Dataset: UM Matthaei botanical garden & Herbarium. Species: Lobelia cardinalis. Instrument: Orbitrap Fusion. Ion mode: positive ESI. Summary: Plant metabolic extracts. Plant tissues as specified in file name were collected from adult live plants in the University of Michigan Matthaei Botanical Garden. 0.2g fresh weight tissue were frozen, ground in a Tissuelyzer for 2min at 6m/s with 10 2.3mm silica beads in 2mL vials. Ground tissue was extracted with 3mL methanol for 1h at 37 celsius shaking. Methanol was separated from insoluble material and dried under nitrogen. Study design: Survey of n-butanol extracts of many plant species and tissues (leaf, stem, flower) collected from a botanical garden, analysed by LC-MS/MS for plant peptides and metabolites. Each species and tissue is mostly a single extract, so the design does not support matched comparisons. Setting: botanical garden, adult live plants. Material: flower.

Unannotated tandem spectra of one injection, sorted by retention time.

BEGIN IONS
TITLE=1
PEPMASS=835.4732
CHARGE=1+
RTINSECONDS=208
835.475 4
449.264 2
449.202 53
447.186 100
387.282 2
383.248 13
333.651 3
END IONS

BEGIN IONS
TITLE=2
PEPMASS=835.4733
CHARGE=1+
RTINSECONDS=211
795.914 5
449.202 60
447.186 100
383.248 13
336.309 4
298.032 4
148.042 3
64.929 4
64.921 4
END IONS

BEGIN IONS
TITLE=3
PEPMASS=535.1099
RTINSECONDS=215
535.108 12
507.081 6
489.071 33
471.060 19
431.066 4
363.039 27
345.028 47
327.018 7
321.028 4
287.055 100
END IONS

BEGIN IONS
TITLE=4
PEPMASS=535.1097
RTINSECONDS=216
535.108 13
507.081 7
489.071 41
471.060 25
423.063 4
405.049 5
363.039 30
345.028 51
327.018 9
287.055 100
END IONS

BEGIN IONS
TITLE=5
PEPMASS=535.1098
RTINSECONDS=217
535.110 13
507.084 4
489.070 26
471.060 16
405.050 3
363.039 19
345.028 37
327.018 5
321.029 3
287.055 100
END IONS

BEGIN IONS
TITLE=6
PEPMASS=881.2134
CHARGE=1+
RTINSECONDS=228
850.225 5
747.607 11
719.161 19
693.930 5
603.962 6
557.109 7
539.098 100
529.498 6
419.074 5
271.061 11
END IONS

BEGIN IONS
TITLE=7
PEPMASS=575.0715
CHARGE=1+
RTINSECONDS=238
513.072 9
489.072 25
471.061 20
405.051 10
387.038 19
369.028 6
363.038 61
345.028 100
327.019 13
84.960 8
END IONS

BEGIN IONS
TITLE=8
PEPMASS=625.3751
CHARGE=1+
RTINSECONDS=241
313.191 42
230.118 81
147.045 2
84.081 100
END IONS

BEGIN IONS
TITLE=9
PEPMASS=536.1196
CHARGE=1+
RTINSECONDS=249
536.120 100
416.099 18
400.881 4
368.077 7
299.062 8
288.059 14
287.055 7
187.137 3
156.110 3
121.028 4
END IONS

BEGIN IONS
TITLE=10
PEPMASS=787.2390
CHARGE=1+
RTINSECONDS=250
771.287 4
746.337 5
625.193 39
488.745 4
463.138 29
432.003 4
340.863 4
333.671 9
283.060 100
205.047 14
END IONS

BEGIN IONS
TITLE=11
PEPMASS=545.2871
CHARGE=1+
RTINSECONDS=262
383.074 10
365.223 100
365.066 3
355.082 4
337.072 7
293.165 3
271.060 20
261.039 3
252.138 8
240.138 3
END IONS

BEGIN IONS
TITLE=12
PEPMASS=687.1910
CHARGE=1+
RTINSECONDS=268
687.188 7
525.139 30
459.128 4
433.112 11
387.279 9
299.097 6
297.076 60
271.060 100
200.144 4
85.029 3
END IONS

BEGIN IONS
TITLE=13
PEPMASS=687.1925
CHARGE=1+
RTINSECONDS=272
687.193 8
525.140 29
459.129 4
433.114 11
387.278 5
333.687 3
297.076 56
271.060 100
200.143 3
END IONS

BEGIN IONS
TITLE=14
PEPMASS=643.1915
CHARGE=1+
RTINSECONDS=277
507.140 19
387.097 8
321.049 100
315.077 6
309.048 7
291.040 7
279.728 5
279.039 75
261.028 28
231.015 5
END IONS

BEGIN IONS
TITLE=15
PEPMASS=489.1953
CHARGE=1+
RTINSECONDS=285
489.194 53
379.836 5
327.051 8
313.162 100
212.795 4
201.037 9
125.160 4
115.075 6
END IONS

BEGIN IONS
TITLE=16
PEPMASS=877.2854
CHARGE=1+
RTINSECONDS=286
747.653 5
715.167 24
553.112 39
433.112 15
347.095 41
283.060 9
271.060 100
193.085 9
185.042 6
161.060 7
END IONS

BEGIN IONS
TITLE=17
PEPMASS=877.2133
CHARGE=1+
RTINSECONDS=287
877.217 8
715.164 23
553.197 2
553.113 39
433.114 15
347.094 7
283.061 14
271.060 100
193.086 2
161.060 3
END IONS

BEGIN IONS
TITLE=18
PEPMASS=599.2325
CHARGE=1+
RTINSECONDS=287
599.232 22
423.199 100
379.085 10
308.993 2
245.151 4
243.137 4
203.053 16
201.037 7
177.968 2
156.968 2
END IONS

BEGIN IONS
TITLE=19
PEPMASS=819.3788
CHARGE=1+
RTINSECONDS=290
571.124 31
539.099 10
497.775 4
421.184 100
378.052 4
240.293 3
235.747 3
142.900 3
END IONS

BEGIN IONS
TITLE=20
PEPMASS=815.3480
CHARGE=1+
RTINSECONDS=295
773.874 3
746.397 3
421.183 100
419.165 14
418.159 3
417.152 44
333.717 3
333.681 6
301.071 3
271.060 12
END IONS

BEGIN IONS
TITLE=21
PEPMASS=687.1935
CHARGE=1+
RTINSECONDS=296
687.192 7
525.140 35
459.130 3
433.113 9
297.076 38
291.097 3
271.060 100
END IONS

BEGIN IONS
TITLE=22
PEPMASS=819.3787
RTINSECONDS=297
750.809 2
571.124 11
539.100 8
423.197 29
422.187 6
421.184 100
420.171 3
419.221 3
419.169 23
333.700 4
END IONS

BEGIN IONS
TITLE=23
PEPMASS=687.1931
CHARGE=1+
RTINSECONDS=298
687.185 6
525.141 38
518.275 5
495.656 4
433.115 9
297.076 32
287.055 6
271.060 100
159.967 4
136.091 4
END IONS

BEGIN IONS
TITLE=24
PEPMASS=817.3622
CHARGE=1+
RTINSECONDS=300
421.179 73
420.171 44
419.168 100
199.112 3
END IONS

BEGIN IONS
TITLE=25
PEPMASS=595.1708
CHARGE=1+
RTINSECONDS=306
595.173 8
419.139 25
333.710 5
317.107 14
299.096 100
293.019 8
271.061 6
257.085 10
232.998 5
158.997 6
END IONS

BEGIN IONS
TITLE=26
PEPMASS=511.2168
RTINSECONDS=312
511.215 100
467.225 19
425.214 2
291.059 1
289.053 63
287.037 17
263.162 2
245.152 2
245.063 7
243.048 3
END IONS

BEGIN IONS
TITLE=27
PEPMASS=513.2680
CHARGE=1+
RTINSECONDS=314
513.275 84
469.231 10
462.777 3
351.214 100
291.058 16
290.057 9
289.052 9
288.042 3
222.128 3
219.952 3
END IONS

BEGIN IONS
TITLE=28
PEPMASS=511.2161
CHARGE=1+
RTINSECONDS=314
511.215 88
467.226 20
425.215 3
289.053 100
287.038 21
263.161 3
245.151 3
245.063 10
243.048 5
93.070 2
END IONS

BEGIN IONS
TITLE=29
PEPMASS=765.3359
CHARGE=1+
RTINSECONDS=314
747.673 4
603.281 68
585.272 9
575.284 10
557.279 4
450.202 100
438.201 9
406.214 4
313.119 4
216.139 5
END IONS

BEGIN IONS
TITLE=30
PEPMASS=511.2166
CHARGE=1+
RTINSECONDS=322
511.211 39
467.224 8
333.730 9
333.690 5
289.086 5
289.053 100
287.038 25
271.040 3
245.064 8
82.930 3
END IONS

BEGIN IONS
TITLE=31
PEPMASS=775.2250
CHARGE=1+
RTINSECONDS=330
775.221 5
613.171 100
595.158 9
539.098 86
419.077 19
271.060 6
END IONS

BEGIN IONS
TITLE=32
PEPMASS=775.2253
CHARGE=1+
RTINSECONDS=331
775.221 7
747.739 2
613.171 100
595.160 10
539.098 94
521.088 3
487.139 3
419.076 21
367.120 3
271.060 10
END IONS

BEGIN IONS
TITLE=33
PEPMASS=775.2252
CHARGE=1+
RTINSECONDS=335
613.171 98
595.157 9
539.097 100
455.971 7
455.907 9
419.076 21
331.101 7
271.059 11
157.903 6
74.016 5
END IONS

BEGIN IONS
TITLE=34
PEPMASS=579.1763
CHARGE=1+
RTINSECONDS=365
421.153 8
403.144 100
301.112 8
285.117 8
277.113 10
259.101 21
237.028 44
219.018 32
189.006 8
177.007 12
END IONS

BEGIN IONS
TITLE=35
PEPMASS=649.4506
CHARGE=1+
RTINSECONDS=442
369.224 3
299.184 11
283.151 5
269.173 7
253.141 71
223.130 100
207.099 46
193.120 35
177.089 84
131.107 5
END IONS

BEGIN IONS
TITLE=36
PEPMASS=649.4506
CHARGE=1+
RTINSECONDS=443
369.225 4
299.183 10
283.151 5
269.172 9
253.141 62
223.130 100
207.099 46
193.120 31
177.089 80
131.107 4
END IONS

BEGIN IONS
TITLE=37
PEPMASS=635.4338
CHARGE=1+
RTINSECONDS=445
253.141 41
239.125 24
223.130 91
209.115 8
207.099 45
193.120 37
179.104 33
177.089 100
163.073 22
89.060 8
END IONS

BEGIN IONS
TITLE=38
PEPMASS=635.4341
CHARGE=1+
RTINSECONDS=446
253.141 38
239.125 23
223.130 94
209.115 11
207.099 39
193.120 30
179.104 33
177.089 100
163.073 24
131.107 8
END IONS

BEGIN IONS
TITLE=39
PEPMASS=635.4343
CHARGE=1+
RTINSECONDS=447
255.156 8
253.141 45
239.125 22
223.130 96
209.115 8
207.099 48
193.120 37
179.104 34
177.089 100
163.073 24
END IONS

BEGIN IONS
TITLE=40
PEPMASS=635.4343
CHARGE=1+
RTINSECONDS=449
253.141 39
239.125 22
223.130 88
209.114 11
207.099 45
193.120 34
179.104 31
177.089 100
163.073 22
131.107 6
END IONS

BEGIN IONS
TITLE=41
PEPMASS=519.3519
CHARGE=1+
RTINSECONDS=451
285.167 20
271.060 16
255.157 17
239.125 44
223.130 44
209.115 38
193.120 32
185.077 25
184.074 100
177.089 43
END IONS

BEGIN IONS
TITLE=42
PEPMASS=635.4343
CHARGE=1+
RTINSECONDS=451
253.141 37
239.125 16
223.130 86
209.115 9
207.099 44
193.120 32
179.104 30
177.089 100
163.073 23
131.107 6
END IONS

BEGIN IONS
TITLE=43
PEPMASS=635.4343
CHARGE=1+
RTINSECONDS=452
253.141 35
239.125 15
223.130 83
209.115 11
207.099 42
193.120 35
179.104 32
177.089 100
163.073 24
131.107 5
END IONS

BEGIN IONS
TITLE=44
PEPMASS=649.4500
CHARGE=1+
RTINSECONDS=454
369.225 7
299.183 7
269.173 8
253.141 58
223.130 100
207.099 61
193.120 40
177.089 99
131.107 5
59.050 5
END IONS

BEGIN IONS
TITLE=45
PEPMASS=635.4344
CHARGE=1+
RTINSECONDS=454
369.225 6
253.141 33
239.126 13
223.130 76
209.115 10
207.099 47
193.120 35
179.104 24
177.089 100
163.073 23
END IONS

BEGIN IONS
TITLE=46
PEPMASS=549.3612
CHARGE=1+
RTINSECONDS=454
315.178 11
269.136 21
253.141 63
239.125 27
223.131 44
209.115 13
207.099 97
179.104 12
177.088 100
163.073 38
END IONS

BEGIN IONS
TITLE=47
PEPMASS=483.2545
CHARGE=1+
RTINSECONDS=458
483.254 81
455.260 4
423.233 40
337.160 100
END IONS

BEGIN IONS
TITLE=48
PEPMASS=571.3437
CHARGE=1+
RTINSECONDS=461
553.503 7
509.307 100
423.233 47
193.120 8
177.089 13
60.045 2
END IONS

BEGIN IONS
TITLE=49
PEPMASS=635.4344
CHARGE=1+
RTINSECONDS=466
255.157 6
253.141 43
239.125 18
223.130 85
209.115 12
207.099 39
193.120 31
179.104 35
177.089 100
163.073 22
END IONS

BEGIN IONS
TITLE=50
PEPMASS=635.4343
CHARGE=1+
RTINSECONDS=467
253.141 30
239.125 33
223.130 83
209.115 9
207.099 37
193.120 33
179.104 33
177.089 100
163.073 22
131.107 8
END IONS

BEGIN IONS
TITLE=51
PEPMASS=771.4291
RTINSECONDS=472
621.304 52
591.293 35
589.278 23
559.267 17
557.250 29
545.250 100
521.307 12
513.262 12
493.277 14
491.262 31
END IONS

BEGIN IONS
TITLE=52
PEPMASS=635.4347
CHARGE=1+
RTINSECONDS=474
255.156 6
253.141 43
239.125 17
223.130 80
209.115 9
207.099 37
193.120 30
179.104 30
177.089 100
163.073 22
END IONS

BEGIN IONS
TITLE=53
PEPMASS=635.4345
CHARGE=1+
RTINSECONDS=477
255.157 7
253.141 46
239.125 15
223.130 89
209.115 12
207.099 42
193.120 34
179.104 29
177.089 100
163.073 26
END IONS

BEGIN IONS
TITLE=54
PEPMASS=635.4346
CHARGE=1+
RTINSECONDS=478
255.156 7
253.141 48
239.125 17
223.130 85
209.114 10
207.099 45
193.120 32
179.104 33
177.089 100
163.073 23
END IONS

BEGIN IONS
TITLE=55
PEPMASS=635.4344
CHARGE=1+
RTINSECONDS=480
253.141 41
239.125 17
223.130 82
209.115 11
207.099 46
193.120 35
179.104 29
177.089 100
163.073 24
131.107 7
END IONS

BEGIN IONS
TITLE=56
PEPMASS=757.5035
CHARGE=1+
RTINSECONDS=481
757.504 100
639.407 6
185.077 10
184.074 76
86.097 2
END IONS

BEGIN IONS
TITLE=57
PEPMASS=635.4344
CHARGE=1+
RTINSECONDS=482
253.141 34
239.125 18
223.130 84
209.115 12
207.099 43
193.120 32
179.104 31
177.089 100
163.073 21
131.107 6
END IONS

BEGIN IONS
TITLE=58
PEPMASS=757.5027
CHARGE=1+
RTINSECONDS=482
757.504 54
639.405 5
185.077 14
184.074 100
86.097 2
END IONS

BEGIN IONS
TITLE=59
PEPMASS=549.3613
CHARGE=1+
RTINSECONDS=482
283.151 11
269.136 13
253.141 69
239.125 29
223.130 47
209.115 12
207.099 88
179.104 11
177.089 100
163.073 36
END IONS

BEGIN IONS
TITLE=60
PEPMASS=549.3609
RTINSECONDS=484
481.256 26
315.177 22
269.136 33
253.141 76
239.125 45
223.130 56
207.099 91
179.104 18
177.088 100
163.073 39
END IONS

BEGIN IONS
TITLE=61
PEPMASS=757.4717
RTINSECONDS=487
757.466 100
185.077 11
184.073 76
END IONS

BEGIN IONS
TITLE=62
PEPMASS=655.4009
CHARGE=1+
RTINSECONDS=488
655.399 100
637.597 2
627.402 1
595.379 50
509.306 17
477.281 2
280.264 1
207.099 1
177.088 2
171.014 2
END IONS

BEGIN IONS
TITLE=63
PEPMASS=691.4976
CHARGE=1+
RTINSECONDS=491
341.231 4
295.188 19
269.173 14
265.177 5
253.141 30
223.130 85
207.099 26
193.120 66
177.089 100
131.107 4
END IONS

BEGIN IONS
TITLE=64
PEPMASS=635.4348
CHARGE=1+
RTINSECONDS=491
253.141 37
239.125 23
223.130 76
209.115 9
207.099 40
193.120 27
179.104 31
177.088 100
163.073 21
131.107 6
END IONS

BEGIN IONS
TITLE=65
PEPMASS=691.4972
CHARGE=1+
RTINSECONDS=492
341.230 4
295.188 20
269.172 13
265.177 5
253.141 28
239.161 4
223.130 86
207.099 28
193.120 63
177.089 100
END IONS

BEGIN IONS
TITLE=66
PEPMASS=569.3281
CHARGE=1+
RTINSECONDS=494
569.327 77
541.334 2
509.306 12
423.233 100
END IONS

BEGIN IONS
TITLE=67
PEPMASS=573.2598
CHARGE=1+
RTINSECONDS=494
573.260 92
295.188 12
269.172 5
253.141 12
223.130 53
207.099 21
193.120 57
179.105 6
177.089 100
131.107 4
END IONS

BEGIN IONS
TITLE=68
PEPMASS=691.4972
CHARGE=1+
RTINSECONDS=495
295.188 19
269.172 8
265.177 5
253.141 17
239.161 4
223.130 77
207.099 31
193.120 66
177.088 100
131.107 4
END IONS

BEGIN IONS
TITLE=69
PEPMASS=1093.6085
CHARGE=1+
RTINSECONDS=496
1093.606 30
591.387 21
526.218 45
525.210 27
467.205 51
466.198 15
411.178 100
317.136 23
313.141 25
237.073 43
END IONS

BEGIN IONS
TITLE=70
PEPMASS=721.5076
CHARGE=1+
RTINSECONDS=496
253.141 10
239.126 7
223.130 73
209.115 6
207.099 13
193.120 71
179.104 45
177.089 100
163.073 13
131.107 7
END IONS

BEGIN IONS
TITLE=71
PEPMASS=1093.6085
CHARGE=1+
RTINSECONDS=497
1093.605 29
591.388 23
526.218 53
525.210 35
467.204 61
465.189 16
411.178 100
317.136 23
313.141 22
237.074 43
END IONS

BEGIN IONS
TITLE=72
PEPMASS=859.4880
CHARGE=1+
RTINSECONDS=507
813.484 11
553.269 70
535.259 16
389.200 14
359.190 49
335.190 24
331.194 8
317.179 100
293.055 37
275.044 21
END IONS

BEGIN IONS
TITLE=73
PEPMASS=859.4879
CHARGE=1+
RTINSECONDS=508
813.482 15
553.269 91
535.259 19
389.200 14
359.190 51
335.190 27
331.194 9
317.179 100
293.055 41
275.044 21
END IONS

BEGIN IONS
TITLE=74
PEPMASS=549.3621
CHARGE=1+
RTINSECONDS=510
333.811 9
315.178 14
269.136 15
253.141 89
239.125 22
223.130 43
207.099 89
179.104 11
177.088 100
163.073 35
END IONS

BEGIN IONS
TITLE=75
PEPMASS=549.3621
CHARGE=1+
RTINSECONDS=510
315.178 17
283.152 14
269.135 15
253.141 80
239.126 25
223.130 55
207.099 94
179.104 12
177.088 100
163.073 33
END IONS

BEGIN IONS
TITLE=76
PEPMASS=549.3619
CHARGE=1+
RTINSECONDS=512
333.778 12
315.178 10
269.135 15
253.141 84
239.125 22
223.130 47
207.099 90
179.104 12
177.088 100
163.073 36
END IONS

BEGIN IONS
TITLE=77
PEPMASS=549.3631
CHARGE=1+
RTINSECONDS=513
333.770 14
283.152 16
269.137 19
253.141 80
239.126 26
223.130 43
207.099 100
179.105 12
177.088 100
163.073 36
END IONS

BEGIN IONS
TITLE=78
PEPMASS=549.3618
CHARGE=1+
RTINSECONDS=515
333.767 20
315.178 12
283.152 13
269.137 16
253.141 82
239.124 30
223.131 49
207.099 99
177.089 100
163.073 35
END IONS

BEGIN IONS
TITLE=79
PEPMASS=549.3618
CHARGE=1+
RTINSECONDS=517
333.785 11
333.744 15
283.151 13
269.136 20
253.140 67
239.126 18
223.130 50
207.099 100
177.088 71
163.073 27
END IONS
